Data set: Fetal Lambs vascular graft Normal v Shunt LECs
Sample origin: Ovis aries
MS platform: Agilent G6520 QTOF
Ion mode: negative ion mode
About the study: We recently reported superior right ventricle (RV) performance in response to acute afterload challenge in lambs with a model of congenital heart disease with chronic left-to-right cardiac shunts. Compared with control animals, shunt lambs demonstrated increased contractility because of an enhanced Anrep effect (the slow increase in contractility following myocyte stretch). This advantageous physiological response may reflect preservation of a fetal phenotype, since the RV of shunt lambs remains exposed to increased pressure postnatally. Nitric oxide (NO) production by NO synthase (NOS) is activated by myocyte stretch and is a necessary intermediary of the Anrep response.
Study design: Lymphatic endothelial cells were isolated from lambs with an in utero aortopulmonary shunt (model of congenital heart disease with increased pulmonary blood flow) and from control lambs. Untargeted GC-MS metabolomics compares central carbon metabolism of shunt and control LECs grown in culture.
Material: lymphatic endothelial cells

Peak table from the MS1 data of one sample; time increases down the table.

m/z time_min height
435.332 3.63 1.5e3
217.013 3.65 4.0e3
315.250 3.65 2.0e3
287.221 3.65 1.5e3
235.178 3.67 1.4e3
373.290 3.68 1.6e3
129.091 3.68 1.6e3
312.164 3.68 1.6e3
287.104 3.70 2.1e3
152.041 3.70 2.1e3
115.073 3.70 2.1e3
349.002 3.72 4.4e3
371.280 3.72 4.3e3
152.038 3.72 2.2e3
193.027 3.72 2.2e3
449.204 3.72 1.9e3
283.164 3.72 1.5e3
249.019 3.73 5.0e3
343.247 3.73 2.6e3
287.108 3.73 2.0e3
188.990 3.73 1.9e3
85.029 3.73 1.4e3
239.081 3.75 3.9e3
1151.705 3.75 2.5e3
346.146 3.75 2.4e3
317.141 3.75 2.3e3
270.154 3.75 1.7e3
258.075 3.77 2.0e3
408.858 3.77 1.4e3
319.110 3.77 1.4e3
345.138 3.78 3.9e3
173.114 3.80 3.2e3
225.075 3.80 1.7e3
314.198 3.80 1.6e3
201.115 3.82 1.7e3
285.118 3.82 1.7e3
204.065 3.82 1.4e3
329.234 3.83 1.6e3
151.057 3.85 4.2e3
159.103 3.85 2.3e3
185.117 3.87 1.7e3
621.299 3.88 1.3e3
460.181 3.90 2.8e3
227.106 3.90 2.6e3
325.188 3.90 1.5e3
323.110 3.90 1.4e3
137.071 3.90 1.3e3
494.173 3.92 3.3e3
465.157 3.92 2.9e3
447.177 3.92 2.4e3
401.116 3.92 2.4e3
285.110 3.92 2.0e3
597.303 3.92 1.8e3
462.154 3.92 1.7e3
333.008 3.92 1.4e3
375.105 3.92 1.3e3
125.024 3.93 4.8e3
619.287 3.93 4.3e3
343.095 3.93 2.2e3
649.229 3.93 1.4e3
517.186 3.93 1.4e3
254.125 3.95 2.1e3
205.985 3.95 2.0e3
268.111 3.95 1.9e3
860.540 3.97 1.6e3
145.086 3.98 2.4e3
61.989 3.98 2.1e3
365.068 3.98 1.5e3
98.025 3.98 1.4e3
812.541 4.00 4.0e3
371.122 4.00 1.8e3
325.183 4.00 1.6e3
814.559 4.02 4.9e3
285.115 4.02 1.7e3
295.124 4.02 1.4e3
810.527 4.05 4.0e3
115.074 4.05 3.3e3
790.551 4.05 3.1e3
811.529 4.05 2.1e3
268.107 4.05 1.4e3
173.116 4.07 4.4e3
815.563 4.07 2.4e3
605.998 4.08 1.5e3
132.088 4.10 1.5e3
204.077 4.13 1.4e3
207.068 4.15 3.2e3
225.069 4.15 1.7e3
212.089 4.15 1.6e3
287.105 4.15 1.3e3
217.013 4.17 3.5e3
138.020 4.17 2.5e3
202.109 4.18 2.3e3
300.990 4.20 2.1e3
342.151 4.20 1.5e3
483.169 4.22 1.7e3
374.148 4.23 1.7e3
311.156 4.23 1.6e3
331.127 4.25 2.3e3
293.183 4.25 1.5e3
514.285 4.25 1.5e3
370.115 4.27 2.6e3
448.306 4.28 4.3e3
74.025 4.28 3.4e3
214.049 4.28 1.5e3
173.114 4.30 1.8e3
176.041 4.30 1.3e3
311.160 4.32 1.8e3
302.990 4.33 1.4e3
256.233 4.37 1.7e3
157.079 4.37 1.4e3
234.042 4.38 1.5e3
158.123 4.38 1.5e3
241.119 4.40 3.0e3
201.117 4.40 1.6e3
328.129 4.43 1.5e3
158.082 4.45 3.1e3
241.117 4.45 2.7e3
227.997 4.45 1.3e3
383.144 4.47 2.0e3
300.994 4.47 1.9e3
243.061 4.47 1.8e3
1040.031 4.47 1.5e3
275.102 4.47 1.4e3
204.081 4.48 2.2e3
242.077 4.50 1.5e3
115.073 4.53 1.6e3
143.037 4.53 1.5e3
271.107 4.55 3.6e3
318.116 4.55 2.7e3
242.013 4.55 1.9e3
394.193 4.55 1.9e3
489.181 4.55 1.4e3
168.065 4.55 1.4e3
214.144 4.57 3.1e3
328.135 4.57 2.0e3
178.051 4.60 3.6e3
300.991 4.60 1.8e3
254.900 4.60 1.7e3
178.976 4.60 1.5e3
144.064 4.60 1.3e3
183.046 4.62 2.6e3
243.173 4.62 2.1e3
336.250 4.63 3.6e3
193.065 4.63 2.3e3
174.087 4.67 2.0e3
310.117 4.67 1.6e3
118.067 4.68 4.8e3
130.053 4.68 3.5e3
227.102 4.68 3.0e3
370.105 4.68 2.4e3
347.107 4.68 1.9e3
239.077 4.70 4.3e3
203.017 4.70 2.7e3
370.109 4.70 2.7e3
371.122 4.72 1.4e3
314.115 4.73 3.9e3
394.228 4.73 3.0e3
204.083 4.73 1.8e3
300.098 4.73 1.6e3
109.041 4.75 2.4e3
373.175 4.77 2.7e3
453.177 4.77 1.5e3
328.145 4.77 1.5e3
460.110 4.78 4.2e3
126.004 4.78 4.2e3
481.163 4.78 3.3e3
454.113 4.78 2.5e3
348.111 4.78 2.3e3
335.095 4.80 4.3e3
314.039 4.80 3.0e3
332.122 4.80 2.8e3
343.094 4.80 1.8e3
135.032 4.80 1.7e3
187.132 4.80 1.6e3
503.143 4.80 1.6e3
273.005 4.80 1.5e3
423.183 4.82 5.0e3
295.123 4.82 4.1e3
452.170 4.82 3.2e3
225.004 4.82 2.7e3
286.108 4.82 1.9e3
319.123 4.82 1.7e3
323.118 4.83 3.7e3
352.106 4.83 3.4e3
230.040 4.83 2.9e3
342.147 4.83 2.3e3
342.080 4.83 2.2e3
199.170 4.83 1.3e3
215.034 4.85 5.0e3
225.063 4.85 2.4e3
222.029 4.85 2.3e3
585.226 4.85 1.4e3
337.134 4.87 4.8e3
266.061 4.87 3.5e3
405.120 4.87 3.2e3
375.098 4.87 3.1e3
238.065 4.87 2.7e3
232.058 4.87 2.5e3
530.135 4.87 2.4e3
434.112 4.87 2.3e3
365.068 4.87 2.3e3
395.114 4.87 2.1e3
317.033 4.87 2.0e3
381.092 4.87 2.0e3
214.049 4.87 1.8e3
287.104 4.87 1.4e3
366.125 4.88 3.9e3
419.136 4.88 3.7e3
181.009 4.88 2.3e3
156.028 4.88 2.2e3
487.128 4.88 2.0e3
528.169 4.88 1.7e3
262.068 4.88 1.6e3
334.051 4.90 2.7e3
399.035 4.90 2.5e3
230.045 4.90 1.9e3
410.072 4.90 1.8e3
196.059 4.90 1.7e3
477.112 4.90 1.6e3
389.112 4.92 5.0e3
246.074 4.92 4.7e3
416.052 4.92 3.5e3
866.007 4.92 3.4e3
594.074 4.92 2.9e3
191.995 4.92 2.8e3
396.971 4.92 2.7e3
399.031 4.92 2.4e3
498.054 4.92 2.2e3
501.140 4.92 2.1e3
183.963 4.92 1.9e3
481.026 4.92 1.8e3
194.990 4.92 1.8e3
484.062 4.92 1.7e3
356.003 4.92 1.6e3
324.019 4.92 1.4e3
112.985 4.93 4.4e3
512.070 4.93 4.2e3
957.975 4.93 3.7e3
295.052 4.93 3.5e3
1030.013 4.93 3.3e3
471.117 4.93 3.1e3
495.039 4.93 3.0e3
370.016 4.93 2.7e3
560.978 4.93 2.5e3
690.082 4.93 2.3e3
488.027 4.93 2.2e3
406.025 4.93 2.1e3
353.012 4.93 1.7e3
422.033 4.93 1.7e3
698.017 4.93 1.4e3
772.070 4.93 1.4e3
570.031 4.93 1.3e3
314.970 4.93 1.3e3
526.089 4.95 4.9e3
420.043 4.95 3.7e3
996.020 4.95 3.3e3
608.091 4.95 3.3e3
328.984 4.95 2.9e3
623.066 4.95 2.8e3
338.038 4.95 2.8e3
246.979 4.95 2.0e3
676.073 4.95 2.0e3
1040.036 4.95 2.0e3
780.026 4.95 1.9e3
577.036 4.95 1.9e3
474.077 4.95 1.8e3
580.057 4.95 1.7e3
481.033 4.95 1.6e3
438.006 4.95 1.6e3
145.999 4.95 1.6e3
460.056 4.95 1.6e3
758.061 4.95 1.5e3
520.011 4.95 1.4e3
459.062 4.97 5.1e3
413.045 4.97 4.5e3
410.987 4.97 3.5e3
534.023 4.97 2.3e3
716.033 4.97 2.2e3
478.975 4.97 2.0e3
334.951 4.97 1.9e3
386.940 4.97 1.9e3
908.040 4.97 1.9e3
375.003 4.97 1.8e3
288.015 4.97 1.6e3
740.982 4.97 1.5e3
855.990 4.97 1.4e3
666.051 4.97 1.4e3
349.065 4.97 1.4e3
422.039 4.97 1.4e3
710.960 4.97 1.3e3
970.975 4.97 1.3e3
449.034 4.98 4.2e3
427.015 4.98 4.2e3
276.993 4.98 4.0e3
541.063 4.98 4.0e3
719.081 4.98 2.9e3
606.010 4.98 2.3e3
820.993 4.98 2.2e3
705.065 4.98 2.2e3
435.018 4.98 2.1e3
584.049 4.98 2.1e3
702.027 4.98 2.0e3
768.993 4.98 2.0e3
672.992 4.98 1.9e3
369.022 4.98 1.8e3
553.115 4.98 1.8e3
1033.970 4.98 1.5e3
874.953 4.98 1.4e3
254.904 4.98 1.4e3
1052.960 4.98 1.4e3
601.011 4.98 1.3e3
257.076 5.00 5.1e3
170.043 5.00 4.4e3
637.081 5.00 4.2e3
509.014 5.00 3.3e3
538.029 5.00 3.1e3
956.978 5.00 2.9e3
452.023 5.00 2.8e3
471.011 5.00 2.8e3
285.025 5.00 2.5e3
695.042 5.00 2.5e3
692.000 5.00 2.4e3
268.961 5.00 2.0e3
902.982 5.00 1.8e3
427.989 5.00 1.7e3
766.011 5.00 1.6e3
836.968 5.00 1.4e3
1032.964 5.00 1.4e3
304.939 5.00 1.3e3
157.012 5.02 4.7e3
181.966 5.02 4.6e3
783.017 5.02 4.1e3
687.008 5.02 3.7e3
574.995 5.02 3.6e3
514.974 5.02 3.5e3
403.009 5.02 3.5e3
656.997 5.02 3.4e3
531.039 5.02 3.4e3
263.031 5.02 3.3e3
492.992 5.02 3.2e3
596.978 5.02 2.9e3
724.981 5.02 2.7e3
734.948 5.02 2.3e3
424.984 5.02 2.1e3
326.920 5.02 2.1e3
236.021 5.02 2.0e3
599.023 5.02 1.9e3
451.026 5.02 1.9e3
707.001 5.02 1.8e3
533.022 5.02 1.7e3
596.000 5.02 1.7e3
457.009 5.02 1.6e3
962.961 5.02 1.5e3
884.966 5.02 1.5e3
696.995 5.02 1.4e3
994.958 5.02 1.4e3
881.022 5.03 2.2e3
984.979 5.03 1.9e3
898.942 5.03 1.8e3
754.986 5.03 1.6e3
978.964 5.03 1.6e3
894.945 5.03 1.4e3
635.042 5.05 1.9e3
922.949 5.05 1.9e3
932.950 5.05 1.5e3
822.982 5.05 1.5e3
427.056 5.07 4.5e3
279.279 5.07 3.7e3
283.310 5.07 3.4e3
277.038 5.07 3.3e3
716.068 5.07 2.7e3
413.081 5.07 2.7e3
541.103 5.07 2.5e3
452.062 5.07 2.4e3
370.062 5.07 2.1e3
774.987 5.07 2.0e3
517.059 5.07 1.9e3
207.106 5.07 1.9e3
856.953 5.07 1.9e3
702.043 5.07 1.9e3
798.970 5.07 1.8e3
1004.942 5.07 1.8e3
717.007 5.07 1.8e3
705.099 5.07 1.7e3
946.949 5.07 1.7e3
435.059 5.07 1.6e3
876.916 5.07 1.5e3
784.012 5.07 1.5e3
1028.926 5.07 1.4e3
182.009 5.08 3.9e3
146.107 5.08 3.7e3
878.997 5.08 2.5e3
662.997 5.08 2.4e3
912.952 5.08 2.0e3
548.927 5.08 1.8e3
960.979 5.08 1.8e3
721.001 5.08 1.7e3
874.936 5.08 1.7e3
366.028 5.08 1.6e3
1020.931 5.08 1.5e3
